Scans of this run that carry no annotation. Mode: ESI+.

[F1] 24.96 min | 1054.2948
# strong [50-100%]
149.0449 / 221.0845 / 281.0509 / 299.0616 / 341.0178 / 355.0698
# medium [15-50%]
147.0656 / 207.0323 / 225.0429 / 239.0949 / 266.9990 / 285.0094 / 359.0284 / 415.0363

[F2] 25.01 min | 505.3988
# strong [50-100%]
496.9670
# weak [0-15%]
417.1600 / 421.0561 / 436.9291 / 443.3364 / 445.2550 / 446.1454 / 447.1947 / 462.9025 / 487.5209 / 488.4459

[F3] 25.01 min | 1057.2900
# strong [50-100%]
149.0450 / 221.0844 / 281.0510 / 299.0612 / 355.0703
# medium [15-50%]
222.0848 / 225.0431 / 282.0515 / 285.0091 / 300.0617 / 341.0177 / 356.0709 / 357.0686 / 359.0274

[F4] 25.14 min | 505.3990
# strong [50-100%]
496.7982
# medium [15-50%]
497.4253
# weak [0-15%]
371.0002 / 384.2451 / 406.4720 / 419.0764 / 420.2071 / 423.0334 / 445.2715 / 447.0148 / 463.2418 / 486.5720 / 487.4719 / 488.4965

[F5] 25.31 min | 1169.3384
# strong [50-100%]
1152.8777 / 1161.1305
# medium [15-50%]
705.4009 / 817.3307 / 1038.0278 / 1055.0426 / 1085.5189 / 1098.9391 / 1110.1981 / 1111.8635
# weak [0-15%]
835.8743 / 1002.6713 / 1063.6028 / 1080.7821

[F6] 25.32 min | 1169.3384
# strong [50-100%]
1151.4409
# medium [15-50%]
1031.9896 / 1053.5822 / 1109.3956
# weak [0-15%]
341.3347 / 887.5456 / 917.7868 / 1036.6627 / 1040.2831 / 1063.0607 / 1087.8029 / 1095.2826 / 1152.0508 / 1152.9539

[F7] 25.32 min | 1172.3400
# strong [50-100%]
912.4108 / 1087.4227
# medium [15-50%]
599.2950 / 706.4426 / 837.6555 / 887.7607 / 971.8748 / 1010.8942 / 1039.4066 / 1074.0399 / 1154.9729 / 1155.8291
# weak [0-15%]
761.6417 / 852.5600

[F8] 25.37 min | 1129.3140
# strong [50-100%]
149.0448 / 221.0844 / 225.0429 / 281.0509 / 299.0613 / 341.0177 / 355.0697
# medium [15-50%]
207.0320 / 239.0948 / 285.0092 / 342.0181 / 356.0710 / 359.0280 / 415.0369

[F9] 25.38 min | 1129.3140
# strong [50-100%]
149.0449 / 221.0846 / 225.0432 / 281.0512 / 299.0617 / 341.0184 / 355.0700 / 359.0284
# medium [15-50%]
239.0947 / 282.0516 / 285.0094 / 342.0187 / 356.0707 / 415.0367

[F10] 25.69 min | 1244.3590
# strong [50-100%]
1226.9376
# medium [15-50%]
736.5378 / 798.7918 / 920.3058 / 1169.1582 / 1187.6422 / 1208.9143 / 1210.1272
# weak [0-15%]
799.7523 / 1034.3030 / 1190.9146 / 1200.0690

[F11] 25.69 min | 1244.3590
# strong [50-100%]
1227.4075
# medium [15-50%]
793.7510 / 968.4131 / 1093.9667 / 1159.9421 / 1180.0479 / 1184.0994 / 1226.1263
# weak [0-15%]
567.1674 / 1116.3662 / 1126.6938 / 1159.0957 / 1161.7607 / 1186.3296

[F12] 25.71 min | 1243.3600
# strong [50-100%]
1158.5959 / 1225.0704 / 1226.0118
# medium [15-50%]
913.4023 / 970.8344 / 1117.9862 / 1183.0034 / 1185.1290 / 1185.8619 / 1200.1418 / 1203.3885 / 1207.7947
# weak [0-15%]
663.4833 / 794.1425

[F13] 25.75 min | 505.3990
# strong [50-100%]
496.9986
# weak [0-15%]
253.0313 / 370.9300 / 377.3558 / 392.8862 / 423.1449 / 445.1177 / 447.2285 / 463.2782 / 487.4092 / 496.1848

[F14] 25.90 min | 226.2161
# strong [50-100%]
86.1190 / 166.1662
# medium [15-50%]
208.2036 / 209.1882
# weak [0-15%]
122.1633 / 123.1344 / 126.1492 / 154.1929 / 180.1461

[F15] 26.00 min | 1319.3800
# strong [50-100%]
1234.4774 / 1237.3495 / 1256.7266 / 1301.3523
# medium [15-50%]
492.5516 / 999.4656 / 1107.6237 / 1148.0592 / 1197.6580 / 1198.7698 / 1233.5223 / 1235.0916 / 1257.4900 / 1264.3446

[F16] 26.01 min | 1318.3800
# strong [50-100%]
1233.3627
# medium [15-50%]
488.1858 / 982.9786 / 1103.1746 / 1162.8856 / 1194.2283 / 1200.3053 / 1228.0621 / 1236.8016 / 1250.5604 / 1259.6420 / 1264.8943 / 1280.1422 / 1300.8883

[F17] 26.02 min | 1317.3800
# strong [50-100%]
1011.3849 / 1232.3307 / 1249.6288 / 1257.8735
# medium [15-50%]
870.8041 / 1010.7299 / 1033.0576 / 1039.5493 / 1167.3654 / 1200.9750 / 1202.0465 / 1265.4069 / 1299.2635 / 1300.2996

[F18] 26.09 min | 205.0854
# strong [50-100%]
159.9987 / 162.1290
# medium [15-50%]
145.9824 / 149.1329 / 171.9694 / 177.0974 / 187.0119

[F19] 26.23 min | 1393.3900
# strong [50-100%]
1335.0347 / 1375.1409
# medium [15-50%]
1141.7705 / 1205.4677 / 1250.7898 / 1261.1552 / 1277.7896 / 1280.7863 / 1307.0610 / 1308.3804 / 1311.0824 / 1348.6221 / 1349.4119 / 1375.9376

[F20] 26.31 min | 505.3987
# strong [50-100%]
497.0002
# weak [0-15%]
419.9963 / 421.0679 / 445.1602 / 447.3178 / 448.4976 / 463.0705 / 487.5115 / 488.3710

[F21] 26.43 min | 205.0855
# strong [50-100%]
159.9983 / 162.1273 / 187.0112
# medium [15-50%]
110.9405 / 145.9827 / 149.1021 / 164.0274 / 192.8557

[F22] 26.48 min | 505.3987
# strong [50-100%]
497.0040
# weak [0-15%]
392.7855 / 420.0959 / 445.2692 / 447.2277 / 463.2433 / 487.2664 / 488.2177 / 490.3639

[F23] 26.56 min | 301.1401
# strong [50-100%]
240.2634 / 245.1723 / 283.1483 / 284.2172
# medium [15-50%]
171.0584 / 219.2027 / 241.0999 / 243.1221 / 253.2112 / 255.2280 / 257.1497 / 265.2183
# weak [0-15%]
227.0899 / 273.2376

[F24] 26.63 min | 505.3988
# strong [50-100%]
496.8232
# medium [15-50%]
497.4298 / 505.4061
# weak [0-15%]
329.3191 / 343.2058 / 370.7602 / 392.8152 / 445.2703 / 447.0862 / 448.3604 / 462.9950 / 464.2365 / 487.4511 / 488.1878

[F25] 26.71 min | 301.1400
# strong [50-100%]
240.2602 / 245.1369 / 283.2564
# medium [15-50%]
213.2598 / 241.1678 / 243.0971 / 255.1400 / 257.1689 / 259.1877 / 284.2725
# weak [0-15%]
195.1027 / 209.2219 / 219.2178 / 265.2984

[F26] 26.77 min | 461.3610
# strong [50-100%]
141.0656 / 155.0825 / 289.0410 / 303.1019
# medium [15-50%]
85.1035 / 99.0734 / 307.1786 / 321.1509
# weak [0-15%]
83.0774 / 113.1278 / 148.9521 / 401.1735 / 403.1723 / 452.7953

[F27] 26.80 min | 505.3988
# strong [50-100%]
496.8219
# medium [15-50%]
497.4254
# weak [0-15%]
362.1877 / 370.3458 / 370.9765 / 377.2631 / 385.2214 / 387.2716 / 422.9057 / 437.1507 / 447.1786 / 463.0939 / 487.4283 / 488.4202

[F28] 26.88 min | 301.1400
# strong [50-100%]
245.1642 / 283.1716 / 284.2318
# medium [15-50%]
162.1006 / 171.2055 / 173.2256 / 183.1479 / 216.0991 / 240.1848 / 241.2286 / 255.2306 / 285.1912
# weak [0-15%]
157.1633 / 187.1599

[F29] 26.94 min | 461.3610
# strong [50-100%]
141.1016 / 155.0884 / 289.1052 / 303.1221
# medium [15-50%]
85.0847 / 99.1151 / 307.2033 / 321.1980
# weak [0-15%]
149.0024 / 166.9995 / 401.3262 / 403.1686 / 443.3689 / 452.7968

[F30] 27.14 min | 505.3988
# strong [50-100%]
496.9797
# weak [0-15%]
253.0298 / 319.9714 / 420.2083 / 445.2402 / 447.2128 / 448.4132 / 463.0734 / 469.4119 / 487.3123 / 488.5047

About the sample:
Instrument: LTQ Velos ETD
Method: LC-MS/MS lipidomics, positive mode
Run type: blank
Data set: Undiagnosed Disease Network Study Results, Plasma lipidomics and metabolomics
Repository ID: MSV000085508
